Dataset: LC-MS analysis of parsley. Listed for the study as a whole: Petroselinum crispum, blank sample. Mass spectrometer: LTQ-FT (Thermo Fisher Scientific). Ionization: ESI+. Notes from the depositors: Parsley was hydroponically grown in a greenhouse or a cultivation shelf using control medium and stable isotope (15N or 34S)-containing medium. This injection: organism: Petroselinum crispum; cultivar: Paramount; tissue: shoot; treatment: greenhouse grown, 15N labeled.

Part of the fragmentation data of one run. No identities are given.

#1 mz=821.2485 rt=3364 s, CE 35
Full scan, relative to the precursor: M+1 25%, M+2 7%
        Peak          m/z    rel. int.
======================================
           1     519.1106          999
           2     271.0674          887
           3     573.2170           78
           4     433.0912           75
           5     475.2219           34
           6     803.1783           32
           7     501.2521           24
           8     735.1987           24

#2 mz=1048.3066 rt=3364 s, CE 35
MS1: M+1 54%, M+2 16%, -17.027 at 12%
        Peak          m/z    rel. int.
======================================
           1     545.3532          999
           2    1012.2142          877
           3     311.1913          692
           4     680.6321          621
           5     433.1859          589
           6     520.0476          560
           7    1005.4934          516
           8     603.9130          477
           9     783.3767          409
          10     653.2590          399
          11    1031.2839          398
          12     619.5470          377
          13     398.3682          319
          14     845.3774          289
          15     513.1025          281
          16     999.2874          241
          17     603.2296          196

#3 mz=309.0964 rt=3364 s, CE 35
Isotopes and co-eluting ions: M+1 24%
        Peak          m/z    rel. int.
======================================
           1     146.9641          999
           2     291.0670          465
           3     164.9162           67
           4     251.2038           63
           5     213.1526           62
           6     263.1810           52
           7     127.0031           49
           8      97.0532           44
           9     118.9457           23

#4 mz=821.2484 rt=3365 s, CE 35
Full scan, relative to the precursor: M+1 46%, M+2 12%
        Peak          m/z    rel. int.
======================================
           1     519.1015          999
           2     271.0352          815
           3     433.0631          100
           4     573.1961           59
           5     475.1204           41
           6     803.2011           28
           7     735.0389           22

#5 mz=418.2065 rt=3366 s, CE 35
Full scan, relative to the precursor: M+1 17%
        Peak          m/z    rel. int.
======================================
           1     230.9944          999
           2     135.0660          725
           3     284.1215          673
           4     248.8839          656
           5     127.0200          300
           6     400.3245          162
           7     383.2866          153
           8     145.0541          134
           9     266.0256          133
          10     151.9536           75
          11     152.9291           74
          12     354.8821           71
          13     242.9646           62
          14     322.2595           51
          15     351.2015           44
          16     212.9016           44
          17     389.1628           41
          18     356.2003           40

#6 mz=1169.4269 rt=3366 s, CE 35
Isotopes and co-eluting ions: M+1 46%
        Peak          m/z    rel. int.
======================================
           1     519.0038          999
           2     921.3394          690
           3     903.1779          250
           4    1151.4004          180
           5     561.2185          108
           6     731.0734           94
           7    1115.3406           83
           8     884.9501           78
           9     673.2706           69
          10     500.4578           68
          11     584.8261           55
          12     748.8290           51
          13     655.4598           49
          14     610.6731           44
          15     475.1467           40
          16     625.3381           37
          17    1029.0277           36
          18     349.2341           34

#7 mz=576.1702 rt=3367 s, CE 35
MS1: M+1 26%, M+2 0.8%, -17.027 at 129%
        Peak          m/z    rel. int.
======================================
           1     395.0874          999
           2     558.4455          406
           3     557.3204           41

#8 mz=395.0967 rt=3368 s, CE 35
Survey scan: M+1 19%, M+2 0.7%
        Peak          m/z    rel. int.
======================================
           1     146.9615          999
           2     377.1031          118
           3     291.0738          108
           4     231.1131           53
           5     165.0592           49
           6     118.9927           41
           7     127.0041           30

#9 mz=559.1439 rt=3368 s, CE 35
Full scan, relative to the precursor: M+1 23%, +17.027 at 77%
        Peak          m/z    rel. int.
======================================
           1     542.4593          999
           2     541.3478          730
           3     293.1736          585
           4     515.2801          541
           5     523.2885          321
           6     516.2839          268
           7     543.3889          259
           8     251.9611          211
           9     294.0987          201
          10     439.2047          200
          11     397.0880          198
          12     455.1138          194
          13     191.1506          192
          14     259.0179          181
          15     335.1069          169
          16     480.0165          167
          17     532.3439          162
          18     399.1964          153

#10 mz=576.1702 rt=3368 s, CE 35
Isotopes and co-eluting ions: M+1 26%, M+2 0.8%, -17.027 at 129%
        Peak          m/z    rel. int.
======================================
           1     396.0906          999
           2     394.9883          611
           3     559.6621          463
           4     558.7024          413
           5     541.1396          210
           6     394.3695           85
           7     317.1559           77
           8     533.1233           55
           9     423.2505           52
          10     495.6607           48
          11     273.0582           45
          12     358.9385           41
          13     371.1819           41
          14     452.3921           35
          15     471.0508           35
          16     256.1223           31
          17     312.1320           31
          18     522.7733           29

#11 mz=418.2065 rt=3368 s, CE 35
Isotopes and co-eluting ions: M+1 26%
        Peak          m/z    rel. int.
======================================
           1     230.8861          999
           2     135.1158          856
           3     248.9095          711
           4     284.0014          638
           5     126.9989          332
           6     144.9681          219
           7     248.2213          215
           8     400.2797          136
           9     212.9794           93
          10     151.8867           85
          11     383.2147           78
          12     158.8972           78
          13     152.9604           76
          14     355.1737           73
          15     170.9545           46
          16     365.0481           41
          17     372.1046           39
          18     404.4459           38

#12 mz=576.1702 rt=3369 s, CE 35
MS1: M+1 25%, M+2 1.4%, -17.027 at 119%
        Peak          m/z    rel. int.
======================================
           1     395.0212          999
           2     558.6277          243
           3     557.9905          172
           4     557.1784           48

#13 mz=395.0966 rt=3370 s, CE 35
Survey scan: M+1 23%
        Peak          m/z    rel. int.
======================================
           1     146.9457          999
           2     377.2144          123
           3     291.0167          121
           4     118.9487           53
           5     230.9913           50
           6     164.9941           41
           7     126.9907           24

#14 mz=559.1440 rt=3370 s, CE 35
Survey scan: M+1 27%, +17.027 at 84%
        Peak          m/z    rel. int.
======================================
           1     515.1404          999
           2     543.3701          927
           3     542.5824          846
           4     292.9114          560
           5     396.1232          516
           6     478.8765          470
           7     497.3856          388
           8     393.3893          362
           9     541.1943          343
          10     395.2540          327
          11     312.1024          321
          12     515.8882          314
          13     487.7676          276
          14     425.0125          257
          15     221.0771          257
          16     492.4431          239
          17     493.3887          236
          18     532.4496          228

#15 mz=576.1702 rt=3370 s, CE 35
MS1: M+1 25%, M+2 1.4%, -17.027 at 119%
        Peak          m/z    rel. int.
======================================
           1     396.2233          999
           2     395.0915          686
           3     559.1874          674
           4     558.4554          324
           5     559.8323          301
           6     541.0239          265
           7     519.5900           80
           8     541.7346           53
           9     230.9056           50
          10     567.9709           47
          11     191.1443           45
          12     549.5878           43
          13     532.4404           43
          14     321.1832           39
          15     491.4316           37
          16     235.1732           34
          17     461.2651           33
          18     420.1212           33

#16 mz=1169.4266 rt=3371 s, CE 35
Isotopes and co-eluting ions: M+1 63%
        Peak          m/z    rel. int.
======================================
           1     921.2667          999
           2     518.9690          909
           3     903.2336          271
           4     673.3632          226
           5    1151.3156          194
           6     655.1727          121
           7     501.1297          110
           8    1133.2717           95
           9     767.3040           71
          10    1107.2578           54
          11     367.3196           51
          12     475.3352           51
          13     433.1208           36
          14     391.2102           34
          15     351.1601           33
          16     730.9874           32
          17     766.5729           26
          18     561.2310           25

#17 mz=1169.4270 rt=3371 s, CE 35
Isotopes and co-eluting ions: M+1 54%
        Peak          m/z    rel. int.
======================================
           1     519.2312          999
           2     922.2708          832
           3     520.1807          619
           4    1152.2979          458
           5     638.2780          211
           6     921.4823          204
           7     904.3450          171
           8     767.1346          163
           9     768.2056          122
          10     655.3619          108
          11     674.2517           94
          12     749.1065           76
          13    1090.2661           74
          14     579.9774           71
          15     796.0444           66
          16     484.3117           61
          17    1005.6312           57
          18     560.8696           51

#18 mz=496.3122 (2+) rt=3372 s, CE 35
        Peak          m/z    rel. int.
======================================
           1     331.1036          999
           2     332.1046          847
           3     478.3876          447
           4     452.8655          278
           5     576.1841          167
           6     446.2698          161
           7     333.2040          152
           8     235.1483          144
           9     479.3056          143
          10     366.8818          140
          11     469.6540          129
          12     436.4470          126
          13     402.3377          125
          14     487.2005          110
          15     371.6059          104
          16     477.5611           99
          17     185.9346           94
          18     424.8749           93

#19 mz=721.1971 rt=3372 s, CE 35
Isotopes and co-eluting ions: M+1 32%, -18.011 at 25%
        Peak          m/z    rel. int.
======================================
           1     271.0740          999
           2     519.1683          436
           3     473.2339          125
           4     634.9363           89
           5     433.1682           41
           6     589.2469           39
           7     703.1830           36
           8     254.9993           24
           9     677.4457           21

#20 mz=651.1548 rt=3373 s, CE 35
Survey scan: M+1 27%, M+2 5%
        Peak          m/z    rel. int.
======================================
           1     271.0876          999
           2     272.1170          881
           3     520.2108          862
           4     519.2620          322
           5     566.0624           82
           6     404.1301           46
           7     476.2216           45
           8     433.2960           44
           9     634.2712           39
          10     434.1663           38
          11     502.1669           33
          12     633.4386           25
          13     313.2142           22
          14     607.6392           20

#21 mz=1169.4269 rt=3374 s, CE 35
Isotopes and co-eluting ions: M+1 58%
        Peak          m/z    rel. int.
======================================
           1     922.2152          999
           2     519.1696          649
           3     520.1194          336
           4     904.2130          300
           5    1151.9436          269
           6     921.2343          170
           7    1152.5564           87
           8    1108.5146           87
           9     655.6527           81
          10     962.0442           74
          11     656.2957           72
          12     432.9816           68
          13     673.4989           66
          14     620.4514           62
          15     768.3164           59
          16     484.1833           59
          17    1134.1375           54
          18     903.2452           45

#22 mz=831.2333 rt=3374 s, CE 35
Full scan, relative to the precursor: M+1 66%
        Peak          m/z    rel. int.
======================================
           1     271.0953          999
           2     519.1458          858
           3     813.1638          158
           4     583.2196          130
           5     433.1388           59
           6     565.3434           45
           7     547.2596           36
           8     795.1229           33
           9     475.1151           32
          10     313.1805           31
          11     501.0275           28
          12     745.1010           23

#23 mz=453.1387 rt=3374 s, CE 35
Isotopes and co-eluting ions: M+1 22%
        Peak          m/z    rel. int.
======================================
           1     146.9878          999
           2     291.1196          492
           3     435.2494          221
           4     351.2467          128
           5     417.0523          124
           6     309.1912          123
           7     164.9361           82
           8     434.4840           67
           9     271.1636           59
          10     289.1068           57
          11     273.0653           52
          12     281.0307           43
          13     399.2106           39
          14     231.0401           36
          15     395.1996           34
          16     255.0999           32
          17     425.4499           32
          18     287.2960           31

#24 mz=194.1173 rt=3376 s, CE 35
        Peak          m/z    rel. int.
======================================
           1     134.9760          999
           2     152.0200          356
           3      59.9538           78

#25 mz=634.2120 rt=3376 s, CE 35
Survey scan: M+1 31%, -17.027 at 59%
        Peak          m/z    rel. int.
======================================
           1     617.1530          999
           2     591.3039          540
           3     467.2057           76
           4     503.2208           44
           5     255.2363           43
           6     301.1196           41
           7     437.2687           36
           8     493.2151           28
           9     590.7018           28
          10     387.1174           28
          11     555.2957           22
          12     481.0648           21
          13     368.9991           20

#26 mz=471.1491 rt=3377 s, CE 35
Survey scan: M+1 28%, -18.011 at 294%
        Peak          m/z    rel. int.
======================================
           1     453.2759          999
           2     443.1275          226
           3     457.0811          189
           4     439.3911          155
           5     210.1789          145
           6     397.1104          132
           7     413.3659          123
           8     345.3669          109
           9     311.1270           97
          10     435.5168           94
          11     462.1128           82
          12     409.2748           80
          13     229.0364           76
          14     440.1986           75
          15     349.3107           71
          16     399.0938           71
          17     428.4429           63
          18     454.9890           61

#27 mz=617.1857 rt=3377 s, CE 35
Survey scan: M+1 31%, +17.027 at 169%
        Peak          m/z    rel. int.
======================================
           1     600.1761          999
           2     480.2249          186
           3     267.1788          168
           4     340.3090          141
           5     451.9932          136
           6     456.2612          134
           7     565.0616          133
           8     301.0524          114
           9     575.2502          102
          10     241.1223           99
          11     586.1623           98
          12     320.1057           87
          13     603.0007           85
          14     571.7794           82
          15     519.1605           80
          16     582.1266           80
          17     453.2812           79
          18     583.2797           75

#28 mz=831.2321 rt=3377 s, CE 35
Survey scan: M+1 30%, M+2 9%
        Peak          m/z    rel. int.
======================================
           1     271.1310          999
           2     519.1132          828
           3     813.2533          141
           4     583.2491          102
           5     433.1176           62
           6     745.0825           52
           7     313.1323           49
           8     547.2113           38
           9     565.1870           37
          10     795.0577           29
          11     777.1837           27
          12     301.1331           26
          13     543.0551           21

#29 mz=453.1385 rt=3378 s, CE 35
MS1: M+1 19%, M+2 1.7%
        Peak          m/z    rel. int.
======================================
           1     147.0027          999
           2     292.0953          886
           3     148.0698          786
           4     291.0697          285
           5     436.1734          191
           6     310.0840          159
           7     272.0264          106
           8     352.2955           87
           9     256.1370           83
          10     418.2735           58
          11     188.1906           51
          12     232.1320           50
          13     273.0424           47
          14     308.9107           46
          15     255.0151           43
          16     288.9686           40
          17     187.1469           37
          18     274.0684           29

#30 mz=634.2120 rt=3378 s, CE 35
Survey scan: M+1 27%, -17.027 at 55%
        Peak          m/z    rel. int.
======================================
           1     617.2248          999
           2     591.2421          386
           3     255.0565          125
           4     467.2079          104
           5     503.1492           83
           6     607.3433           52
           7     301.0594           28
           8     563.4662           24
           9     351.2468           23
          10     453.2621           21
